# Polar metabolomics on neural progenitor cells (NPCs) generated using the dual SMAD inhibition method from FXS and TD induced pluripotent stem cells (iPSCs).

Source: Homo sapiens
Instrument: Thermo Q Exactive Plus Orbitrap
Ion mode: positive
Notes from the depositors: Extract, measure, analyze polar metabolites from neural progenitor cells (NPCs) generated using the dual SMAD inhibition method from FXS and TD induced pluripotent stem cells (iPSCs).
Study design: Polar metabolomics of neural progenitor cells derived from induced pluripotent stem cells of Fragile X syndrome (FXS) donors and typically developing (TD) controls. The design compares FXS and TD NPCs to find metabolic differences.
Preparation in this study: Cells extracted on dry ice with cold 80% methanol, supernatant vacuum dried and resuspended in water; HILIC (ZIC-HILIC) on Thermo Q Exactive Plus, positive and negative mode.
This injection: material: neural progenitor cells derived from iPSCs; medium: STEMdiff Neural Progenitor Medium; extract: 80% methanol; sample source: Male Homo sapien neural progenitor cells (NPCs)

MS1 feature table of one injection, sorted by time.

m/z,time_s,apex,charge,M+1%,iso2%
295.095,464,1.4e5,-,-,-
157.134,464,1.1e5,-,-,-
379.051,464,9.9e4,-,-,-
257.149,464,6.1e4,-,-,-
275.853,464,5.2e4,-,-,-
162.076,465,7.1e5,-,-,-
192.050,465,6.8e5,-,-,-
250.086,465,3.9e5,-,-,-
191.103,465,3.8e5,-,-,-
73.077,465,3.4e5,-,-,-
330.102,465,3.3e5,-,-,-
330.139,465,2.0e5,-,-,-
126.055,465,1.7e5,-,-,-
592.801,465,1.6e5,2,57,-
196.007,465,1.5e5,-,-,-
220.133,465,1.5e5,-,-,-
158.081,465,1.4e5,-,-,-
193.134,465,1.3e5,-,-,-
186.076,465,1.2e5,-,-,-
366.132,465,1.0e5,-,-,-
142.123,465,9.5e4,-,-,-
352.117,465,7.6e4,-,-,-
171.076,465,7.4e4,-,-,-
174.076,465,6.8e4,-,-,-
205.068,467,7.5e5,-,-,-
328.113,467,4.0e5,-,-,-
401.214,467,3.7e5,-,-,-
98.060,467,3.6e5,-,-,-
121.063,467,3.0e5,-,-,-
148.097,467,2.8e5,-,-,-
283.075,467,2.8e5,-,-,-
151.096,467,2.5e5,-,-,-
424.115,467,2.0e5,-,-,-
323.000,467,1.9e5,-,-,-
199.108,467,1.8e5,-,-,-
229.118,467,1.7e5,-,-,-
98.097,467,1.6e5,-,-,-
244.079,467,1.6e5,-,-,-
208.100,467,1.2e5,-,-,-
279.101,467,1.1e5,-,-,-
267.159,467,9.6e4,-,-,-
230.046,467,7.9e4,-,-,-
101.060,467,7.9e4,-,-,-
232.169,467,6.7e4,-,-,-
335.094,468,7.4e5,-,-,-
402.094,468,5.4e5,-,-,-
250.051,468,4.7e5,-,-,-
349.117,468,4.4e5,-,-,-
332.095,468,4.0e5,-,-,-
365.105,468,2.7e5,-,-,-
128.071,468,2.7e5,-,-,-
193.095,468,2.5e5,-,-,-
407.075,468,2.4e5,-,-,-
117.102,468,2.4e5,-,-,-
161.092,468,2.2e5,-,-,-
172.133,468,2.2e5,-,-,-
375.198,468,2.0e5,-,-,-
284.197,468,1.8e5,-,-,-
308.114,468,1.7e5,-,-,-
76.040,468,1.5e5,-,-,-
260.171,468,1.4e5,-,-,-
196.072,468,1.3e5,-,-,-
95.086,468,1.2e5,-,-,-
146.081,469,4.7e5,-,-,-
120.069,469,4.6e5,-,-,-
314.138,469,4.3e5,-,-,-
198.043,469,4.3e5,-,-,-
380.151,469,4.1e5,-,-,-
214.067,469,4.0e5,-,-,-
232.043,469,3.6e5,-,-,-
311.164,469,1.9e5,-,-,-
407.269,471,2.2e5,-,-,-
233.063,472,5.1e5,-,-,-
281.030,472,2.6e5,-,-,-
125.038,472,2.6e5,-,-,-
237.164,472,2.0e5,-,-,-
203.223,474,2.8e5,-,-,-
284.080,475,6.0e5,-,-,-
72.056,475,4.9e5,-,-,-
385.003,475,3.8e5,-,-,-
154.059,475,3.1e5,-,-,-
388.342,475,2.4e5,-,-,-
389.179,476,7.4e5,-,-,-
343.164,476,5.0e5,-,-,-
87.092,476,4.7e5,-,-,-
87.079,476,4.6e5,-,-,-
119.086,476,3.8e5,-,-,-
132.447,476,3.6e5,-,-,-
136.048,476,2.8e5,-,-,-
79.022,476,2.5e5,-,-,-
240.180,476,2.3e5,-,-,-
114.111,476,2.1e5,-,-,-
205.118,476,2.1e5,-,-,-
259.107,478,6.2e5,-,-,-
361.087,478,4.0e5,-,-,-
88.113,478,3.8e5,-,-,-
283.110,478,3.7e5,-,-,-
115.050,478,3.6e5,-,-,-
194.078,478,3.1e5,-,-,-
87.056,478,2.9e5,-,-,-
120.081,478,2.0e5,-,-,-
131.082,479,4.1e5,-,-,-
446.159,479,4.0e5,-,-,-
132.127,479,2.4e5,-,-,-
206.147,479,2.3e5,-,-,-
100.040,479,2.0e5,-,-,-
161.096,479,1.9e5,-,-,-
311.164,479,1.8e5,-,-,-
101.108,481,7.4e5,-,-,-
130.063,481,6.7e5,-,-,-
242.098,481,2.5e5,-,-,-
109.076,481,2.1e5,-,-,-
96.045,481,1.9e5,-,-,-
100.051,481,1.7e5,-,-,-
222.035,481,1.5e5,-,-,-
370.052,482,2.6e5,-,-,-
228.232,482,2.3e5,-,-,-
340.153,484,3.1e5,-,-,-
114.055,484,2.4e5,-,-,-
291.119,484,1.9e5,-,-,-
165.051,484,1.8e5,-,-,-
347.085,485,3.5e5,-,-,-
179.064,485,2.4e5,-,-,-
218.150,486,4.0e5,-,-,-
225.054,486,3.5e5,-,-,-
99.056,486,1.7e5,-,-,-
240.142,486,1.5e5,-,-,-
278.065,488,4.8e5,-,-,-
112.023,488,2.6e5,-,-,-
367.149,488,2.3e5,-,-,-
172.133,488,2.1e5,-,-,-
130.098,489,6.6e5,-,-,-
84.041,491,6.3e5,-,-,-
130.030,491,6.3e5,-,-,-
229.118,491,4.2e5,-,-,-
73.789,491,3.1e5,-,-,-
337.109,491,2.3e5,-,-,-
242.175,491,2.0e5,-,-,-
85.042,492,6.5e5,-,-,-
73.790,492,5.9e5,-,-,-
542.068,492,4.8e5,-,-,-
107.061,492,3.9e5,-,-,-
331.092,492,3.6e5,-,-,-
385.174,492,2.3e5,-,-,-
687.100,493,5.3e5,-,-,-
92.017,493,4.6e5,-,-,-
461.184,493,3.9e5,-,-,-
187.126,493,3.5e5,-,-,-
191.066,493,3.3e5,-,-,-
75.100,493,3.2e5,-,-,-
293.145,493,3.0e5,-,-,-
112.040,495,7.3e5,-,-,-
85.052,495,5.8e5,-,-,-
122.071,495,3.9e5,-,-,-
213.048,495,2.4e5,-,-,-
95.013,495,2.3e5,-,-,-
80.050,496,7.1e5,-,-,-
97.076,496,4.3e5,-,-,-
79.042,496,3.1e5,-,-,-
210.072,496,3.0e5,-,-,-
84.042,498,7.2e5,-,-,-
272.171,499,4.6e5,-,-,-
129.333,499,3.9e5,-,-,-
337.097,499,3.7e5,-,-,-
81.045,499,2.8e5,-,-,-
372.319,499,2.7e5,-,-,-
381.079,499,2.3e5,-,-,-
116.034,500,6.0e5,-,-,-
250.051,500,2.6e5,-,-,-
495.102,500,2.4e5,-,-,-
163.133,500,2.0e5,-,-,-
132.089,500,1.7e5,-,-,-
415.143,500,1.6e5,-,-,-
117.066,500,1.6e5,-,-,-
212.053,502,4.1e5,-,-,-
177.025,502,4.0e5,-,-,-
244.165,502,2.9e5,-,-,-
147.020,502,2.8e5,-,-,-
125.082,502,2.4e5,-,-,-
239.149,502,1.1e5,-,-,-
476.129,503,2.7e5,-,-,-
344.065,503,2.1e5,-,-,-
172.133,503,1.6e5,-,-,-
124.041,503,1.4e5,-,-,-
349.117,503,1.4e5,-,-,-
118.123,503,1.2e5,-,-,-
368.029,503,9.3e4,-,-,-
164.067,505,7.2e5,-,-,-
352.055,505,6.6e5,-,-,-
98.072,505,3.1e5,-,-,-
233.077,505,2.5e5,-,-,-
195.088,505,2.2e5,-,-,-
202.180,505,1.9e5,-,-,-
172.116,505,1.6e5,-,-,-
541.160,505,1.5e5,-,-,-
106.087,505,1.3e5,-,-,-
278.135,505,1.2e5,-,-,-
374.036,505,9.5e4,-,-,-
193.134,505,9.2e4,-,-,-
149.071,505,8.8e4,-,-,-
